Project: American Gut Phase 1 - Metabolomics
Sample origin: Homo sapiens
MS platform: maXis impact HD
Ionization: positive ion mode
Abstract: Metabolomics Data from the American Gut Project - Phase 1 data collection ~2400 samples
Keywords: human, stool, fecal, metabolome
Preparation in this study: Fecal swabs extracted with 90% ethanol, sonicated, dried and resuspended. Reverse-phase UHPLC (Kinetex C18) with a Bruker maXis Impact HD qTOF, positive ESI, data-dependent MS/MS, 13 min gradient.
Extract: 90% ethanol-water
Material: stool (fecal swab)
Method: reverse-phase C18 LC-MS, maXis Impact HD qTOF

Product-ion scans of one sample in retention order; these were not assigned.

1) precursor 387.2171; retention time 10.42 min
385.2534[100.0] 385.2202[23.4] 343.1901[22.4] 342.1972[16.8] 341.1922[76.7] 341.1111[18.7] 327.2177[43.9] 318.1024[17.8] 298.0478[18.7] 295.1684[23.4] 283.1563[19.6] 271.1265[29.0] 257.1236[29.9] 257.0367[22.4] 184.8817[19.6] 135.0674[34.6] 131.0706[18.7] 104.0086[29.9]

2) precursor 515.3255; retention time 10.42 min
513.4998[29.9] 513.3467[100.0] 513.2789[32.8] 512.3983[40.3] 460.3537[59.7] 420.0450[34.3] 411.2726[47.8] 391.2012[40.3] 350.9957[38.8] 331.1629[40.3] 304.9806[38.8] 304.0479[37.3] 303.2247[29.9] 300.9832[29.9] 251.0912[35.8] 241.1045[46.3] 216.9217[40.3] 89.0605[53.7]

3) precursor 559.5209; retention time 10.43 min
559.5174[100.0] 557.3983[14.7] 556.4163[8.1] 556.3615[6.7] 519.2642[15.0] 515.3011[4.8] 499.8490[5.0] 436.7472[5.9] 403.8610[6.2] 394.9926[4.8] 311.3501[5.7] 261.0715[5.0] 248.9072[6.5] 223.9841[4.8] 219.1681[5.9] 124.0976[7.8] 117.0900[4.7] 87.0484[13.1]

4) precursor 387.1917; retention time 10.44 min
385.2969[35.5] 385.2554[100.0] 385.1728[17.8] 342.1974[15.8] 341.1857[24.3] 339.3513[19.7] 321.2382[17.1] 309.2019[21.1] 283.1569[17.1] 251.1582[11.8] 237.1426[13.2] 226.9621[13.8] 217.0412[11.8] 170.9632[17.1] 149.0186[11.8] 89.0637[23.0] 80.9489[22.4]

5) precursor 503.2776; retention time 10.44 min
503.2805[100.0] 501.4117[3.8] 501.3697[12.1] 501.3217[3.1] 457.2772[8.9] 437.1324[3.7] 435.2241[2.8] 383.1191[5.2] 369.2204[2.8] 368.9875[3.7] 364.9842[3.5] 335.2171[3.1] 309.8667[5.2] 295.1894[3.4] 282.9870[3.0] 168.0739[3.2] 163.0193[3.2] 158.9630[3.9]

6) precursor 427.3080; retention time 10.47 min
425.3348[50.0] 425.2834[66.6] 411.9747[72.2] 402.9471[52.8] 391.2065[63.9] 383.2380[63.9] 358.1723[72.2] 357.1241[75.0] 333.9995[61.1] 311.2734[50.0] 304.1540[69.4] 253.8714[52.8] 249.2220[55.5] 233.0462[66.6] 216.1476[100.0] 165.0887[66.6] 164.9049[69.4] 90.9757[88.9]

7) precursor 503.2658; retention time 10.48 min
501.3694[88.8] 501.3311[100.0] 500.3679[32.7] 493.9677[25.2] 464.9617[29.0] 458.2766[38.3] 457.2794[49.5] 399.2364[39.3] 373.2328[22.4] 353.0459[26.2] 320.8588[21.5] 303.0390[21.5] 291.1519[27.1] 277.3211[33.6] 242.9349[27.1] 235.0268[21.5] 227.0904[27.1] 190.9376[29.0]

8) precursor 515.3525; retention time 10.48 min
515.3530[100.0] 470.3364[2.9] 469.3035[2.9] 467.3645[3.8] 455.3315[4.0] 447.2385[3.5] 433.9624[2.9] 414.2393[3.4] 410.4687[4.4] 399.3924[4.9] 369.0830[3.4] 317.1879[3.0] 209.1177[4.6] 162.0477[4.9] 138.0681[4.6] 133.9694[3.4] 90.9736[3.8] 84.0441[3.4]

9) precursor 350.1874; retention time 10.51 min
348.1767[32.8] 333.1534[41.4] 309.0914[48.3] 306.2369[37.9] 284.0134[39.7] 270.0617[39.7] 269.0610[50.0] 268.0593[100.0] 265.1361[34.5] 242.9197[36.2] 215.2653[44.8] 203.0264[34.5] 194.8936[51.7] 184.1652[41.4] 157.9608[27.6] 144.9794[48.3] 140.9921[36.2]

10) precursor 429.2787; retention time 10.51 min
429.2793[60.6] 427.3040[100.0] 427.2277[7.5] 427.1361[4.1] 426.9992[5.1] 386.9846[8.5] 359.1486[5.3] 333.1474[9.2] 312.3004[3.9] 311.2854[4.6] 295.1856[4.1] 294.1962[5.1] 263.0800[4.8] 259.0842[6.5] 219.1369[5.8] 177.0878[6.3] 133.9838[5.6]
